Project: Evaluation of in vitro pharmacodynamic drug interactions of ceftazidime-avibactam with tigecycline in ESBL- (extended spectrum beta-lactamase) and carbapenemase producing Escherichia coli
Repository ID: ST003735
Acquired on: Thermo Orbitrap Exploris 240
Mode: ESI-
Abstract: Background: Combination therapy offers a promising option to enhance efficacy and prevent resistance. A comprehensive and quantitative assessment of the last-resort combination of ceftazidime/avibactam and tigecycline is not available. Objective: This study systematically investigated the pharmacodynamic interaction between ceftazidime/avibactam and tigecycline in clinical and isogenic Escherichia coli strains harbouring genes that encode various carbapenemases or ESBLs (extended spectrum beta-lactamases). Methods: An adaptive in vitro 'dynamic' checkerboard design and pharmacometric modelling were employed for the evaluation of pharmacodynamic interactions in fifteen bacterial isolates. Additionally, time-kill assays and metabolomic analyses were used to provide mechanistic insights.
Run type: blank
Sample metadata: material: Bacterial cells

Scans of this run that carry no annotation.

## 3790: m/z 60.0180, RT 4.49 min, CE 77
60.017:100

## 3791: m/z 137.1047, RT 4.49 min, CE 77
44.919:25 69.255:20 69.310:21 71.311:24 71.459:24 72.313:23 137.105:100

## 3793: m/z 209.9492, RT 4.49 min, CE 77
61.989:100 108.032:21

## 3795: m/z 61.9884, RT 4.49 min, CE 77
45.994:7 61.988:100

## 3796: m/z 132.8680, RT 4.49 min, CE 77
50.228:2 51.821:2 58.371:2 66.190:2 68.851:2 78.104:2 132.868:100

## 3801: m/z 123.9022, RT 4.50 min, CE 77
42.378:8 62.916:7 95.599:8 111.381:8 123.902:100

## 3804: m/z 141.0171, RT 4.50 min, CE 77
59.014:100

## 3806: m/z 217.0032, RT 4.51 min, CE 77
59.014:100 145.952:8 174.993:35 217.004:9

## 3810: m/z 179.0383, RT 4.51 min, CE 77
59.277:90 64.038:100 69.561:95 125.532:98

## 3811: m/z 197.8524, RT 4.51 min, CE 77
61.989:100 120.461:23 134.897:22

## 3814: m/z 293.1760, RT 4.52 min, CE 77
71.014:6 94.984:5 129.835:5 132.126:5 192.117:8 193.159:5 220.147:61 221.155:100 236.105:57 249.740:5 274.883:6

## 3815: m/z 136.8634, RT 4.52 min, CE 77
66.749:7 96.464:6 136.863:100

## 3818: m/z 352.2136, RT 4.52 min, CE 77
53.932:79 61.066:86 77.984:87 85.926:90 149.023:87 179.870:79 181.195:89 218.990:98 231.241:81 264.817:82 303.164:78 329.051:100 329.327:82 348.750:86

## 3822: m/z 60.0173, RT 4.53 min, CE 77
60.017:100

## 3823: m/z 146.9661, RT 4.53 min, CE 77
45.993:4 61.988:100 78.587:1 94.661:1

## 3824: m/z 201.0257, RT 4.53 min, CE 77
59.014:100 63.313:5 70.495:4 89.916:5 153.357:4 201.026:7

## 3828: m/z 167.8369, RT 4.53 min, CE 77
47.053:13 96.034:13 116.142:15 132.868:100 167.836:14

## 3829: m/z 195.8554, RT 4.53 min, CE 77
46.919:25 61.988:100 114.195:22 128.752:20

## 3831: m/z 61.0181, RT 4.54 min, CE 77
61.018:100

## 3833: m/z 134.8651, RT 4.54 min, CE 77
50.762:2 69.857:2 70.213:2 126.194:2 134.866:100

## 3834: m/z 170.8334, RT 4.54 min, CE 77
125.026:25 150.877:26 159.940:27 170.834:100

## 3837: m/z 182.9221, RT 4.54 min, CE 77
43.059:16 46.993:16 83.025:100 174.864:16 182.922:19

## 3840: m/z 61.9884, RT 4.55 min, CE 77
45.994:6 61.988:100

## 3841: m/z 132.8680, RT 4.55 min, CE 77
46.821:2 83.832:2 84.562:2 132.868:100

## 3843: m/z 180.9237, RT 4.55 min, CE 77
41.014:14 83.025:100 180.924:18

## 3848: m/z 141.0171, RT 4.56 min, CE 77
59.014:100

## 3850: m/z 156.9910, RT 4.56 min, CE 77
50.636:9 59.014:100 78.332:9 103.611:11 112.923:15

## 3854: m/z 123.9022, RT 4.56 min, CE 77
45.422:8 50.377:8 64.670:9 74.197:8 96.194:8 108.530:8 123.902:100

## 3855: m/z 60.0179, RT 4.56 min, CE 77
59.014:1 60.017:100

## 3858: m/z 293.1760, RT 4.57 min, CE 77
54.904:5 71.014:5 192.116:9 220.147:54 221.155:100 236.106:54

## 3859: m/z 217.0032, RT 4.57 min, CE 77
59.014:100 78.158:8 95.800:6 174.993:25 196.536:7

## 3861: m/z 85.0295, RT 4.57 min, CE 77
85.030:100

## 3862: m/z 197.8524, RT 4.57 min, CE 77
53.634:19 54.100:17 61.988:100 62.765:19 63.077:22 66.524:22 68.619:23 75.520:18 100.206:18

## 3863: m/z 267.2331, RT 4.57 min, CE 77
84.925:23 87.996:22 88.002:27 136.025:21 267.234:100

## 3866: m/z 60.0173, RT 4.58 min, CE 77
60.017:100

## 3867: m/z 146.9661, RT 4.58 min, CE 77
45.993:4 61.988:100

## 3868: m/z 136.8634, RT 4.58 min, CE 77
62.913:6 71.085:4 74.890:4 77.957:4 107.139:5 136.863:100

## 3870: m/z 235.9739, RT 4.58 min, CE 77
59.014:100 170.868:28 192.117:46 229.080:30

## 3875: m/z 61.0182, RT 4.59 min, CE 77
61.018:100

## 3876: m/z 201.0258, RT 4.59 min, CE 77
52.924:4 59.014:100 64.035:4 157.037:8 201.026:9

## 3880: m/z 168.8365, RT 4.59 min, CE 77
42.083:32 47.549:35 48.259:34 70.410:33 94.400:31 166.470:30 168.837:100

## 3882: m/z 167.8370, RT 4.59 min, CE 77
40.977:17 114.094:19 132.868:100 146.009:17 159.043:18

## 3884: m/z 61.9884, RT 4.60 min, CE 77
45.994:7 61.988:100

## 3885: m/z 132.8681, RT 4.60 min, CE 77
41.769:2 46.940:2 91.783:2 132.868:100

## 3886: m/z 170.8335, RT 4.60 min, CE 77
49.954:13 121.010:12 170.834:100

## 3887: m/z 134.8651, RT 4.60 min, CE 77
40.452:2 46.058:2 47.480:2 134.866:100

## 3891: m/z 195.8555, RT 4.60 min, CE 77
61.988:100 66.029:12 112.797:12 120.789:15 138.316:14

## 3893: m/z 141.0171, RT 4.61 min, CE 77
59.014:100

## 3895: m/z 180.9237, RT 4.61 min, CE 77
41.015:15 83.025:100 112.922:15 113.872:12 180.924:14

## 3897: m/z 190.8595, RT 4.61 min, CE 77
47.670:37 56.453:34 57.401:34 66.060:34 67.152:37 98.235:38 99.045:37 112.507:39 144.867:100

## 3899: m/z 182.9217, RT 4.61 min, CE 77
65.027:14 83.025:100 182.924:14

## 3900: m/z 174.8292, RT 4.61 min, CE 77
77.906:48 95.016:49 97.989:44 174.828:100

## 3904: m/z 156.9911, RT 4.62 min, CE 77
59.014:100 97.924:7 112.923:8

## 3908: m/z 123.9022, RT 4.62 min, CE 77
50.063:6 50.763:6 80.233:7 91.695:7 103.338:6 123.902:100

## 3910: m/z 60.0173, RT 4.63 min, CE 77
60.017:100

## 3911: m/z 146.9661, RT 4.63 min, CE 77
45.993:4 48.274:1 61.988:100 102.767:1

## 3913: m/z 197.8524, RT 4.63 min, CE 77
49.831:11 58.644:10 61.988:100 83.423:9 91.392:10 111.526:11 136.046:10 160.358:10

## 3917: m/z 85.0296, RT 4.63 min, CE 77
85.030:100

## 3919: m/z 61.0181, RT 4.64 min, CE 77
61.018:100

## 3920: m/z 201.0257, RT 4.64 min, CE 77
59.014:100 100.939:3 157.036:8 201.026:7

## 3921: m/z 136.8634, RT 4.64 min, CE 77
41.721:7 76.429:5 136.863:100

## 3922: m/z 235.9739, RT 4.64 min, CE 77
59.014:100 60.997:16 123.934:21 218.920:19

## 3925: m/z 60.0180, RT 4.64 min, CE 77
60.017:100

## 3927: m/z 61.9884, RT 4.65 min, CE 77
45.994:7 61.988:100

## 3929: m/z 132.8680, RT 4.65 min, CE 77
48.465:2 56.585:2 60.446:2 61.547:2 64.626:2 69.538:2 82.276:2 132.868:100

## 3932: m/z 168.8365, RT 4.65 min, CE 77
41.938:17 60.520:18 163.347:23 168.837:100

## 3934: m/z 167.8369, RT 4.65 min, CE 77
60.011:27 61.531:25 64.500:23 66.776:23 85.839:25 132.868:100

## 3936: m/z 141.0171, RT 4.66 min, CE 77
59.014:100

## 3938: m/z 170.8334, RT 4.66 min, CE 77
73.631:9 91.606:10 163.597:10 170.834:100

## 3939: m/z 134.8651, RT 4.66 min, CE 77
47.465:2 47.568:2 82.260:2 98.164:2 98.271:2 134.866:100

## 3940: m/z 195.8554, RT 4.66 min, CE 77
48.923:11 52.643:12 55.603:10 57.013:10 61.988:100 65.781:11 66.381:12 106.188:11 119.751:11

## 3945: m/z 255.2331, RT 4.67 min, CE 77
99.385:1 255.233:100

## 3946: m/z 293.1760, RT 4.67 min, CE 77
55.927:5 66.935:5 71.014:8 72.085:4 96.960:5 192.118:8 193.159:6 220.147:51 221.155:100 236.106:58

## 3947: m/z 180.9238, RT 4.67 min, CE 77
52.718:12 57.551:11 81.917:11 83.025:100

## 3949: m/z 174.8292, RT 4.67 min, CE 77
47.454:63 57.580:60 57.759:73 58.194:64 82.249:69 88.771:57 158.339:65 174.829:100

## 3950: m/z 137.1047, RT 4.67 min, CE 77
56.369:21 72.413:17 83.999:18 98.203:16 137.105:100

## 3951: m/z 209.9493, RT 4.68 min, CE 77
56.544:12 58.509:12 61.988:100 118.259:12 127.283:13 142.362:12 209.951:20

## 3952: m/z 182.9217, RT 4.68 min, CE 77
52.552:14 53.511:18 60.834:13 65.868:15 83.025:100 123.926:15 172.973:15

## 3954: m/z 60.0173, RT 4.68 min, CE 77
60.017:100

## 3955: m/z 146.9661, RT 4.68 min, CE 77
45.994:4 61.988:100

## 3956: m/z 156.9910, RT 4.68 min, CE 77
59.014:100 59.017:19 112.923:16 113.078:12

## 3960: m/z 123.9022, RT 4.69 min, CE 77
48.018:6 55.059:7 76.059:6 94.905:7 109.921:7 123.902:100

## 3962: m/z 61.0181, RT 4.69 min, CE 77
61.018:100

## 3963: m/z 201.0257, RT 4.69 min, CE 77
59.014:100 99.927:2 157.036:8 171.098:3 201.026:3

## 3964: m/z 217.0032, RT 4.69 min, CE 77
59.014:100 118.948:5 174.992:35 217.003:12

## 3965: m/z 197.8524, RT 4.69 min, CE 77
51.218:6 58.504:7 61.988:100 64.691:6 147.802:8 191.233:7

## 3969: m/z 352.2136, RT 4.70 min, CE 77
53.091:78 53.327:79 100.550:88 138.572:83 178.796:100

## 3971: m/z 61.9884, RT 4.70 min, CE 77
45.994:6 61.988:100

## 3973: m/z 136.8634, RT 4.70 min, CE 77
45.034:5 136.863:100

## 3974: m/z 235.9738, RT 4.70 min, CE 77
59.014:100 66.098:16 177.092:18 227.848:17

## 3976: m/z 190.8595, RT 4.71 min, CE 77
43.443:35 72.194:30 76.726:26 78.646:29 111.734:28 144.867:100
